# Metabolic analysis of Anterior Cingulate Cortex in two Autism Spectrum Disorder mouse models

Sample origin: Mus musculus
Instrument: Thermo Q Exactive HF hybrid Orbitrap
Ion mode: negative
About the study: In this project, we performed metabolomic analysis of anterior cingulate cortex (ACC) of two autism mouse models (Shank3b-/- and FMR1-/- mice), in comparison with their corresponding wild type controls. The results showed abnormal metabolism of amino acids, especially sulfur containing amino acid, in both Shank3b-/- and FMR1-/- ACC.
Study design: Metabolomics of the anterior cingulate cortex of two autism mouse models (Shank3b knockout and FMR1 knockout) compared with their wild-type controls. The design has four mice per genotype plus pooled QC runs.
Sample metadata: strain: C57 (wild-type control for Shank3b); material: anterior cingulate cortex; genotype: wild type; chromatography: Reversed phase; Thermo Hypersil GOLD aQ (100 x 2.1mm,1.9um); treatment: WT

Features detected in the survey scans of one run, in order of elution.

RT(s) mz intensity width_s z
793 277.182 1.1e5 6 -
793 303.182 1.1e5 21 -
794 116.907 1.7e5 9 -
795 330.208 5.3e5 3 1
795 229.182 2.2e5 4 -
795 296.224 2.5e5 13 1
796 221.024 1.2e6 234 -
796 319.065 2.2e5 118 -
796 116.952 1.9e5 31 -
796 160.973 1.0e5 16 -
797 197.023 2.3e5 129 -
797 115.916 1.5e5 10 -
797 285.208 1.0e6 3 1
797 279.197 2.9e5 3 1
797 256.193 2.6e5 3 1
797 341.180 1.3e5 4 -
798 538.259 2.1e5 5 1
798 415.262 1.5e5 3 -
798 297.208 1.3e5 22 -
798 372.276 3.1e5 5 1
798 283.138 1.7e5 5 -
798 312.255 1.4e5 6 -
798 374.292 5.1e5 3 1
798 145.030 2.9e5 216 -
798 150.024 1.9e5 231 -
799 115.945 2.9e5 11 -
799 116.953 1.5e5 11 -
799 314.271 1.1e5 4 -
799 287.224 9.2e5 4 1
799 598.348 3.3e5 4 1
799 160.932 1.1e5 3 -
800 352.250 2.6e5 6 1
800 116.931 1.9e5 7 -
800 307.042 9.7e5 119 -
800 265.031 4.5e5 116 -
800 247.171 2.3e5 5 -
800 331.046 1.4e5 112 -
800 335.224 1.0e6 4 1
800 131.014 6.3e5 248 -
800 292.229 4.9e5 13 -
800 304.053 4.9e5 114 -
800 386.329 3.9e5 6 1
800 223.019 2.0e5 125 -
800 381.349 1.5e5 9 -
801 272.232 1.9e5 3 -
801 516.275 1.8e5 4 -
801 278.050 1.7e5 92 -
801 291.197 1.1e5 4 -
801 267.197 3.4e5 4 1
801 257.213 1.4e5 4 -
801 541.278 1.3e5 8 -
802 115.923 3.2e5 7 -
802 281.213 1.4e5 6 -
802 333.154 1.1e5 10 -
802 115.916 1.7e5 4 -
803 196.027 2.1e5 127 -
803 381.354 1.5e5 6 -
803 303.057 1.3e5 114 -
803 540.275 4.0e5 7 -
803 445.261 3.5e5 5 1
804 363.255 1.5e5 7 -
804 307.229 2.5e5 4 -
805 255.197 3.5e5 4 1
805 401.303 2.4e5 4 1
805 345.235 1.2e5 5 -
805 325.218 1.1e5 11 -
806 301.218 8.8e5 3 1
806 163.040 4.3e5 228 -
806 367.163 1.9e5 10 -
806 305.050 1.1e6 118 -
806 177.056 4.9e5 203 -
806 219.140 1.7e5 3 -
807 303.197 1.5e5 4 -
807 349.057 1.3e5 110 -
807 293.180 3.5e5 3 -
807 391.287 1.7e5 4 -
807 361.206 1.5e5 7 -
807 381.087 1.4e5 15 -
808 271.228 1.1e6 4 1
808 333.208 3.6e5 4 1
808 325.149 1.9e5 4 -
808 291.164 4.2e5 3 -
808 115.917 1.6e5 7 -
808 279.046 1.3e5 112 -
808 381.202 5.0e5 3 -
809 230.156 1.1e5 4 -
809 429.277 2.6e5 3 1
809 287.224 1.5e5 5 -
809 457.319 1.3e5 5 -
810 167.108 1.3e5 4 -
810 337.239 1.3e5 6 -
811 115.943 3.6e5 15 -
811 359.224 2.3e5 6 1
811 381.349 2.2e5 9 -
811 492.274 1.9e5 6 -
811 309.175 1.6e5 3 -
811 247.171 1.5e5 4 -
811 381.072 1.3e5 9 -
811 223.207 1.2e5 3 -
811 116.934 1.1e5 7 -
813 223.171 7.4e5 4 1
813 257.213 3.3e5 4 -
813 357.277 2.2e5 2 -
813 594.343 1.1e5 8 -
813 285.957 1.2e5 39 -
814 363.235 1.0e6 4 1
814 419.154 5.7e5 4 1
814 401.232 3.7e5 4 1
814 362.239 2.7e5 4 -
814 435.170 2.4e5 3 -
814 436.168 2.4e5 4 -
814 257.228 1.1e5 4 -
815 519.079 1.3e5 3 -
815 315.197 1.2e5 5 -
815 267.197 6.9e5 4 1
815 494.290 3.5e5 6 1
815 381.356 2.0e5 16 -
815 116.953 1.5e5 16 -
815 277.182 1.0e5 6 -
816 296.260 7.4e5 7 1
816 115.923 4.2e5 7 -
816 496.112 3.8e5 6 1
816 116.931 2.3e5 14 -
816 395.154 1.4e5 4 -
816 440.193 1.3e5 8 -
816 137.892 1.2e5 116 -
817 287.224 3.1e5 4 -
817 820.361 3.0e5 5 2
817 396.186 1.7e5 7 -
817 332.043 1.7e5 106 -
817 596.358 1.6e5 6 -
817 381.069 1.6e5 2 -
817 381.177 1.1e5 8 -
817 363.080 4.5e5 4 -
817 221.155 3.1e5 6 -
817 347.152 2.4e5 4 -
818 211.171 6.5e5 9 1
818 431.245 2.9e5 5 1
819 521.371 1.1e6 3 1
819 321.244 6.5e5 4 1
819 281.174 5.6e5 3 1
819 299.223 3.9e5 5 -
819 375.133 3.7e5 3 -
819 376.131 3.3e5 3 1
819 305.196 2.2e5 3 -
819 299.096 2.0e5 4 -
819 261.188 1.6e5 4 -
819 357.208 1.4e5 4 -
819 162.044 3.3e5 206 -
819 235.171 2.9e5 4 -
819 393.179 2.9e5 8 -
819 381.073 2.1e5 15 -
819 471.335 2.8e5 6 1
819 323.198 1.3e5 9 -
819 341.213 1.2e5 4 -
820 311.224 6.0e5 6 1
820 455.304 1.2e5 5 -
820 386.166 1.2e5 5 -
821 255.197 7.7e5 4 1
821 341.251 1.2e5 8 -
821 619.445 1.1e5 5 -
821 285.244 5.3e5 5 1
821 115.924 3.7e5 4 -
821 397.170 1.4e5 6 -
821 313.149 1.3e5 6 -
822 389.201 1.1e5 4 -
823 309.175 2.7e5 4 -
823 116.906 1.7e5 57 -
824 439.344 1.4e5 12 -
824 264.197 1.2e5 22 -
825 315.255 2.5e5 5 -
825 257.213 1.1e6 4 1
825 165.041 1.0e6 5 -
825 149.010 8.0e5 5 -
825 357.285 7.5e5 5 1
825 278.249 3.6e5 5 1
825 429.277 3.4e5 4 -
825 166.041 1.1e5 3 -
825 244.028 1.1e5 105 -
826 516.274 1.1e5 4 -
827 654.422 4.1e5 5 1
827 640.405 2.2e5 6 1
827 115.916 1.7e5 26 -
827 115.927 1.5e5 33 -
828 445.261 3.4e5 10 -
828 115.944 3.4e5 21 -
828 715.306 2.8e5 4 1
828 287.223 2.1e5 4 -
828 287.039 2.0e5 146 -
828 293.180 1.6e5 3 -
828 540.378 1.4e5 4 -
828 297.048 1.2e5 4 -
828 345.244 3.3e5 5 -
828 525.667 2.1e5 7 2
829 291.197 1.4e5 6 -
829 1419.363 1.2e5 6 -
829 946.241 1.2e5 5 -
830 310.240 3.0e5 25 -
830 301.218 7.2e5 4 -
830 234.151 3.1e5 5 -
